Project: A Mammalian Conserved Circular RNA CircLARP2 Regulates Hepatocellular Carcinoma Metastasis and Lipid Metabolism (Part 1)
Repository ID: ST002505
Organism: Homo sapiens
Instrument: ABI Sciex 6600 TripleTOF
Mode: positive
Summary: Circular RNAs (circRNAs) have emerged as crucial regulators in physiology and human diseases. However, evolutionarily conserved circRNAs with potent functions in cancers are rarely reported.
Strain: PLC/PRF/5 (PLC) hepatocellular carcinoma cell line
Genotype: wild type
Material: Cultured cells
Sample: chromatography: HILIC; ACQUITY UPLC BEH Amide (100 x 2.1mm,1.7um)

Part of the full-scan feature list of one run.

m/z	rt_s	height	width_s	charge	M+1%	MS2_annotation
668.071	19	2.2e4	3	1	39
475.297	24	4.8e4	3	1	27
607.389	27	7.5e5	3	1	37
551.326	27	1.2e5	3	1	35
680.478	27	1.2e5	3	1	40
647.455	27	8.0e4	3	1	41
708.508	27	3.0e4	3	1	48
610.180	27	2.7e4	3	1	56
684.200	27	2.6e4	3	-	-
663.454	28	4.1e6	3	1	53
219.174	28	1.5e6	3	1	14
801.551	28	2.2e5	3	1	55
473.317	28	1.7e5	3	-	-
391.282	28	1.2e5	3	1	24
463.446	28	9.3e4	3	1	31
637.302	28	8.8e4	3	-	-
536.162	28	6.5e4	3	1	52
586.435	28	4.5e4	3	1	37
495.263	28	2.5e4	4	1	31
407.384	28	2.4e4	2	-	-
149.022	28	2.3e5	3	1	8
205.085	28	1.4e5	3	1	12
415.040	28	1.4e5	3	1	23
362.973	28	8.6e4	3	1	23
279.158	28	8.0e4	3	1	17
327.006	28	7.9e4	6	-	-
569.932	28	2.3e4	2	-	-
358.980	29	1.1e6	3	1	18
251.980	29	1.5e5	4	1	10
512.502	29	6.9e4	3	-	-
210.953	29	5.9e4	4	-	-
329.004	29	5.2e4	3	-	-
540.532	29	4.0e4	3	-	-
116.052	29	2.7e4	3	-	-
374.973	29	2.4e4	4	-	-
282.278	30	4.9e6	2	1	13
338.341	30	3.6e6	3	1	18
376.258	30	2.1e6	3	1	19
228.195	30	3.3e5	3	1	13	C13H26NO2+
284.293	30	2.7e5	4	-	-
